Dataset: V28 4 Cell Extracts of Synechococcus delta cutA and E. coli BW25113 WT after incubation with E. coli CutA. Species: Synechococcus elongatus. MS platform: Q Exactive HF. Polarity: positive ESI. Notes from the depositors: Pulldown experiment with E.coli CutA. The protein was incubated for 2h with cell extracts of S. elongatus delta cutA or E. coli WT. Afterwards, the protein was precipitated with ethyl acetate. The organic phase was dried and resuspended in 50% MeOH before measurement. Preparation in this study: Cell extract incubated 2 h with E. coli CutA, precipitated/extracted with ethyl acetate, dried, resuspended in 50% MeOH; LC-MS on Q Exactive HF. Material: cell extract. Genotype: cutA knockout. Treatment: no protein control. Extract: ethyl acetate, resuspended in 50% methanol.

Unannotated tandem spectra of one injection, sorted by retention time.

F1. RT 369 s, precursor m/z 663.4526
-----
57.0705 | 207
327.0776 | 348
383.1404 | 483
439.2030 | 615
495.2654 | 1000
551.3281 | 359
607.3907 | 94
-----

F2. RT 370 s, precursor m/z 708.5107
-----
57.0706 | 182
327.0779 | 233
383.1406 | 421
439.2032 | 593
495.2655 | 1000
551.3277 | 558
607.3909 | 329
663.4574 | 82
-----

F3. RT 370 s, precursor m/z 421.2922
-----
78.0377 | 48
135.0418 | 78
197.0424 | 144
265.1769 | 264
309.1677 | 445
365.2536 | 77
421.2905 | 1000
-----

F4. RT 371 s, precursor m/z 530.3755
-----
57.0706 | 108
74.0970 | 1000
345.1608 | 120
401.2240 | 331
457.2861 | 77
-----

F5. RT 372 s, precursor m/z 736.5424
-----
57.0706 | 151
74.0970 | 1000
383.1401 | 47
439.2026 | 65
495.2656 | 103
551.3282 | 46
-----

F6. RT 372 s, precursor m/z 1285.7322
-----
223.7763 | 58
485.2336 | 67
503.2423 | 73
517.2542 | 56
535.2675 | 64
545.2546 | 1000
573.2492 | 306
591.2600 | 48
605.2751 | 587
623.2862 | 813
-----

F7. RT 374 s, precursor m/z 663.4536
-----
57.0706 | 291
251.0468 | 42
327.0779 | 436
383.1403 | 507
439.2032 | 641
495.2656 | 1000
551.3284 | 383
607.3896 | 80
-----

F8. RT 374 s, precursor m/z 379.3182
-----
60.0561 | 37
83.0108 | 233
178.9942 | 38
219.9610 | 164
379.3185 | 1000
-----

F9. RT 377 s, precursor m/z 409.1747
-----
57.0706 | 234
218.9334 | 102
241.1209 | 92
257.1530 | 26
279.1763 | 28
297.1847 | 98
303.3159 | 23
335.2364 | 47
353.2474 | 109
409.1749 | 1000
-----

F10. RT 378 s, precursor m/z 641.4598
-----
58.0384 | 43
89.8781 | 47
220.0869 | 55
340.3087 | 50
601.4069 | 48
641.4587 | 1000
-----

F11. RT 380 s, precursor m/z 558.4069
-----
57.0706 | 81
74.0970 | 1000
303.3224 | 48
373.1921 | 120
429.2563 | 183
485.3188 | 47
-----

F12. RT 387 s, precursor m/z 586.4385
-----
57.0706 | 111
74.0971 | 1000
345.1609 | 116
401.2238 | 193
457.2862 | 405
513.3494 | 135
-----

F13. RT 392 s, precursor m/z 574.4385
-----
57.0706 | 135
74.0970 | 1000
218.2565 | 210
277.0988 | 103
303.3275 | 50
333.1610 | 213
389.2233 | 496
445.2864 | 179
501.3467 | 64
-----

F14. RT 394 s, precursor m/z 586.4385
-----
57.0706 | 161
74.0970 | 1000
103.0603 | 42
345.1614 | 164
358.9373 | 42
401.2254 | 251
457.2852 | 235
548.3552 | 45
-----

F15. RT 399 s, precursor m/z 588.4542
-----
57.0706 | 164
74.0970 | 1000
219.8495 | 68
219.8740 | 49
291.1147 | 72
303.3174 | 49
347.1764 | 188
403.2395 | 473
459.3023 | 205
515.3633 | 70
-----

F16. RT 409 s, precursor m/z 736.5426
-----
57.0706 | 163
74.0970 | 1000
345.1607 | 73
439.2040 | 95
495.2660 | 165
551.3281 | 447
607.3901 | 290
663.4510 | 242
-----

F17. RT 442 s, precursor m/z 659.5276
-----
57.0707 | 108
74.0971 | 491
303.3196 | 68
306.1239 | 126
362.1878 | 306
418.2505 | 509
474.3133 | 1000
530.3748 | 391
586.4365 | 186
-----

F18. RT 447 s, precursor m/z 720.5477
-----
57.0706 | 126
74.0970 | 426
367.1458 | 52
403.2410 | 46
423.2032 | 172
479.2709 | 418
535.3330 | 1000
591.3956 | 521
647.4572 | 296
-----

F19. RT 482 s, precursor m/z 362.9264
-----
90.9771 | 1000
158.9643 | 298
218.5815 | 76
218.6077 | 103
-----

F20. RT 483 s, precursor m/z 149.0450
-----
91.0578 | 1000
93.0370 | 389
121.0287 | 473
144.0244 | 244
149.0447 | 463
-----

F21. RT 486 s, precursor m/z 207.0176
-----
115.9643 | 1000
116.9724 | 86
133.9747 | 515
165.1138 | 50
184.0014 | 135
-----

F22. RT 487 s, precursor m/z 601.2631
-----
83.0435 | 50
199.9289 | 51
218.1261 | 193
218.1596 | 56
270.9851 | 168
303.3161 | 70
368.1360 | 58
601.2628 | 1000
-----

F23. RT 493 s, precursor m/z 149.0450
-----
72.9378 | 143
73.0473 | 359
75.0264 | 261
91.0580 | 1000
93.0368 | 458
121.0284 | 266
149.0446 | 406
-----

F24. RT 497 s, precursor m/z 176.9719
-----
56.9655 | 374
59.0499 | 217
84.9604 | 68
100.9910 | 93
131.0022 | 221
149.0120 | 1000
153.9366 | 153
154.0287 | 320
159.1166 | 77
167.0225 | 373
-----

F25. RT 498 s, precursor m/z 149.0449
-----
73.0475 | 317
75.0264 | 388
91.0580 | 1000
93.0368 | 502
115.9701 | 234
121.0283 | 605
149.0446 | 621
-----

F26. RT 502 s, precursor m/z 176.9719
-----
56.9654 | 320
59.0498 | 152
100.9914 | 77
128.9508 | 97
131.0016 | 276
146.9611 | 85
149.0121 | 1000
154.0285 | 282
159.1164 | 77
167.0227 | 370
-----

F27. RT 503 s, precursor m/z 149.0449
-----
58.0393 | 144
73.0475 | 378
75.0268 | 286
91.0579 | 1000
93.0369 | 378
107.9652 | 126
115.9702 | 219
121.0286 | 395
121.9667 | 135
149.0449 | 297
-----

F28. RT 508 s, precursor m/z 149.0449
-----
73.0471 | 488
75.0266 | 323
79.9495 | 203
91.0577 | 1000
93.0365 | 629
107.9059 | 196
115.9701 | 349
121.0282 | 508
121.9659 | 194
149.0450 | 738
-----

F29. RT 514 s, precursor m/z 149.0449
-----
73.0472 | 467
75.0267 | 369
91.0577 | 1000
93.0368 | 598
115.9699 | 457
121.0286 | 366
131.9722 | 176
134.0318 | 177
149.0451 | 855
-----

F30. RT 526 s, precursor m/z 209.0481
-----
120.9863 | 57
123.0229 | 163
135.0232 | 258
143.9639 | 72
173.0383 | 55
185.9274 | 159
203.9385 | 1000
-----

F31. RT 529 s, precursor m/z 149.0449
-----
73.0472 | 291
75.0266 | 375
91.0578 | 1000
93.0371 | 557
107.9059 | 144
115.9700 | 157
116.9661 | 131
121.0285 | 300
138.9860 | 151
149.0447 | 510
-----

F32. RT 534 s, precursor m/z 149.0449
-----
73.0472 | 447
75.0268 | 182
79.9503 | 116
91.0579 | 1000
93.0372 | 419
115.9701 | 292
116.9656 | 150
117.0576 | 104
121.0289 | 216
149.0447 | 565
-----

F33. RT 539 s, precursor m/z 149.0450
-----
55.0399 | 122
65.0393 | 127
73.0473 | 467
75.0268 | 225
91.0579 | 1000
93.0369 | 550
115.9709 | 290
121.0286 | 342
149.0451 | 694
-----

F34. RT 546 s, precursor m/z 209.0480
-----
123.0231 | 355
135.0231 | 788
153.0337 | 223
161.0389 | 156
163.9177 | 93
173.0392 | 230
185.9275 | 135
186.9381 | 90
203.9385 | 1000
-----

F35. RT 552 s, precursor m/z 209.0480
-----
123.0233 | 461
133.0073 | 246
135.0231 | 1000
143.9638 | 121
147.0232 | 120
153.0337 | 314
173.0389 | 220
185.9283 | 275
186.9355 | 147
203.9377 | 993
-----

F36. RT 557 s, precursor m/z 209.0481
-----
84.0441 | 87
123.0231 | 409
135.0233 | 663
143.9656 | 106
153.0340 | 326
161.0386 | 150
173.0392 | 263
185.9278 | 234
191.0490 | 116
203.9380 | 1000
-----

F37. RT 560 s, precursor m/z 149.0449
-----
73.0473 | 477
75.0265 | 205
91.0577 | 1000
93.0371 | 448
115.9703 | 240
119.0572 | 110
121.0283 | 265
149.0446 | 457
-----

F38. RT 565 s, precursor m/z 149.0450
-----
73.0474 | 496
75.0266 | 325
76.0107 | 110
91.0579 | 1000
93.0372 | 533
115.9702 | 220
121.0286 | 249
121.0396 | 131
138.9859 | 106
149.0446 | 661
-----

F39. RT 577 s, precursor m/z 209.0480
-----
91.1041 | 115
123.0234 | 604
133.0080 | 111
135.0232 | 1000
143.9645 | 135
153.0334 | 560
173.0382 | 285
185.9264 | 166
203.9381 | 814
-----

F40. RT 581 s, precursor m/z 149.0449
-----
73.0473 | 427
75.0267 | 205
91.0578 | 1000
93.0374 | 454
115.9700 | 147
121.0285 | 291
131.0316 | 137
135.9501 | 118
149.0450 | 695
-----

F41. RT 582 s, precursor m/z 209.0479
-----
93.8682 | 128
121.9485 | 111
123.0237 | 640
135.0232 | 1000
148.9216 | 119
153.0340 | 470
161.0394 | 212
173.0390 | 380
185.9277 | 144
203.9381 | 769
-----

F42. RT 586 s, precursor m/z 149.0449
-----
72.0046 | 111
73.0474 | 595
75.0265 | 356
91.0578 | 1000
93.0372 | 565
115.9703 | 187
121.0282 | 258
127.1625 | 97
149.0448 | 638
-----

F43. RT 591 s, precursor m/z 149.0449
-----
54.0799 | 118
73.0473 | 442
75.0267 | 345
91.0579 | 1000
93.0369 | 510
115.9702 | 242
121.0284 | 300
135.1644 | 111
149.0450 | 784
-----

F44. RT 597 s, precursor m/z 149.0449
-----
64.0789 | 119
65.0737 | 106
73.0473 | 452
75.0269 | 187
78.0501 | 108
91.0579 | 1000
93.0368 | 466
121.0288 | 380
149.0449 | 517
-----

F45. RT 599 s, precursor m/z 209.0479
-----
50.1700 | 528
51.0108 | 613
72.6478 | 601
73.7886 | 544
209.0472 | 1000
-----
